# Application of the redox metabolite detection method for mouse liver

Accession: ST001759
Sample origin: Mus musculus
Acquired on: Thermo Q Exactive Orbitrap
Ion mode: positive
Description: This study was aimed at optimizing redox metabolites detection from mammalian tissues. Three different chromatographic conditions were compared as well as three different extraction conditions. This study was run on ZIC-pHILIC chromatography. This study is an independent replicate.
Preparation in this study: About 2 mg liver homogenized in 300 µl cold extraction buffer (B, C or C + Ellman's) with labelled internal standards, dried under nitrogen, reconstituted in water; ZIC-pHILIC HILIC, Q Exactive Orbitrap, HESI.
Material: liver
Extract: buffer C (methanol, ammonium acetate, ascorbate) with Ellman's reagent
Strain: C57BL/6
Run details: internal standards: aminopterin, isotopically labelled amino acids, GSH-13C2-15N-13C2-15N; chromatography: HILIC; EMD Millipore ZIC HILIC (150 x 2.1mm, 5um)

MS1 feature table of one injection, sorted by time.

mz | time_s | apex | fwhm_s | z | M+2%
217.107 | 589 | 3.6e4 | 30 | - | -
112.076 | 589 | 3.4e4 | 6 | - | -
518.432 | 589 | 3.0e4 | 12 | - | -
168.138 | 589 | 2.9e4 | 12 | - | -
88.039 | 590 | 1.1e5 | 19 | - | -
184.139 | 590 | 1.1e5 | 12 | - | -
274.103 | 590 | 1.0e5 | 15 | - | -
172.072 | 590 | 8.4e4 | 16 | - | -
475.095 | 590 | 8.3e4 | 17 | - | -
176.055 | 590 | 8.0e4 | 13 | - | -
509.061 | 590 | 5.5e4 | 15 | - | -
426.047 | 590 | 5.3e4 | 26 | - | -
126.266 | 590 | 5.0e4 | 13 | - | -
198.085 | 590 | 4.7e4 | 18 | - | -
123.117 | 590 | 4.3e4 | 26 | - | -
222.029 | 590 | 4.2e4 | 9 | - | -
505.367 | 590 | 4.0e4 | 10 | - | -
143.040 | 590 | 3.8e4 | 29 | - | -
612.181 | 590 | 3.6e4 | 15 | - | -
340.988 | 590 | 3.2e4 | 10 | - | -
226.097 | 590 | 3.0e4 | 27 | - | -
476.394 | 592 | 9.9e4 | 62 | 1 | -
272.999 | 592 | 6.4e4 | 15 | - | -
449.366 | 592 | 5.3e4 | 47 | - | -
135.080 | 592 | 3.9e4 | 21 | - | -
442.037 | 592 | 3.6e4 | 12 | - | -
102.099 | 592 | 2.3e4 | 7 | - | -
125.000 | 593 | 2.4e5 | 15 | - | -
965.099 | 593 | 1.6e5 | 15 | 1 | -
116.034 | 593 | 9.1e4 | 10 | - | -
715.028 | 593 | 9.0e4 | 9 | - | -
113.071 | 593 | 7.9e4 | 19 | - | -
721.046 | 593 | 7.8e4 | 13 | - | -
321.092 | 593 | 6.2e4 | 12 | - | -
270.097 | 593 | 5.1e4 | 9 | - | -
699.062 | 593 | 4.8e4 | 6 | - | -
600.519 | 593 | 4.7e4 | 54 | - | -
263.049 | 593 | 4.7e4 | 12 | - | -
220.182 | 593 | 4.1e4 | 24 | - | -
240.142 | 593 | 3.8e4 | 19 | - | -
253.180 | 593 | 3.6e4 | 43 | - | -
345.105 | 595 | 1.5e5 | 12 | - | -
116.071 | 595 | 8.3e4 | 22 | - | -
392.287 | 595 | 7.4e4 | 252 | - | -
86.096 | 595 | 5.9e4 | 25 | - | -
139.055 | 595 | 5.8e4 | 12 | - | -
271.103 | 595 | 4.2e4 | 7 | - | -
104.107 | 595 | 3.4e4 | 12 | - | -
297.058 | 595 | 3.3e4 | 10 | - | -
115.087 | 595 | 3.2e4 | 12 | - | -
408.368 | 595 | 3.1e4 | 19 | - | -
149.060 | 595 | 2.9e4 | 40 | - | -
251.994 | 596 | 8.9e4 | 16 | - | -
356.087 | 596 | 7.1e4 | 9 | - | -
258.984 | 596 | 6.6e4 | 8 | - | -
199.017 | 596 | 6.3e4 | 15 | - | -
115.075 | 596 | 5.3e4 | 22 | - | -
807.571 | 596 | 5.0e4 | 13 | - | -
252.123 | 596 | 4.2e4 | 24 | - | -
364.073 | 596 | 4.1e4 | 13 | - | -
470.029 | 596 | 3.8e4 | 16 | - | -
229.235 | 596 | 3.6e4 | 12 | - | -
120.044 | 596 | 3.2e4 | 10 | - | -
190.047 | 598 | 1.8e5 | 13 | - | -
306.058 | 598 | 1.5e5 | 9 | - | -
561.012 | 598 | 1.1e5 | 10 | - | -
302.063 | 598 | 1.1e5 | 17 | - | -
353.020 | 598 | 7.7e4 | 8 | - | -
176.962 | 598 | 6.6e4 | 13 | - | -
554.995 | 598 | 6.4e4 | 6 | - | -
932.097 | 598 | 5.2e4 | 7 | - | -
287.221 | 598 | 4.1e4 | 10 | - | -
179.064 | 598 | 3.3e4 | 31 | - | -
170.129 | 598 | 2.8e4 | 38 | - | -
388.998 | 599 | 2.3e5 | 12 | - | -
253.008 | 599 | 1.8e5 | 13 | - | -
284.052 | 599 | 1.1e5 | 15 | - | -
184.086 | 599 | 1.0e5 | 12 | - | -
382.981 | 599 | 9.7e4 | 10 | - | -
155.010 | 599 | 9.5e4 | 15 | - | -
425.022 | 599 | 9.2e4 | 7 | - | -
210.977 | 599 | 4.8e4 | 9 | - | -
141.091 | 599 | 4.8e4 | 93 | - | -
145.061 | 599 | 4.6e4 | 11 | - | -
375.002 | 599 | 4.6e4 | 8 | - | -
357.283 | 599 | 3.8e4 | 14 | - | -
186.185 | 599 | 3.0e4 | 48 | - | -
138.091 | 599 | 3.0e4 | 13 | - | -
216.985 | 601 | 2.2e5 | 15 | - | -
310.113 | 601 | 2.1e5 | 15 | - | -
97.028 | 601 | 1.6e5 | 7 | - | -
622.033 | 601 | 1.4e5 | 10 | - | -
545.461 | 601 | 1.3e5 | 120 | - | -
272.980 | 601 | 1.3e5 | 14 | - | -
572.488 | 601 | 1.2e5 | 120 | 1 | -
458.178 | 601 | 8.1e4 | 10 | - | -
336.140 | 601 | 7.7e4 | 15 | - | -
435.300 | 601 | 6.5e4 | 63 | - | -
296.056 | 601 | 6.4e4 | 10 | - | -
221.111 | 601 | 5.6e4 | 13 | - | -
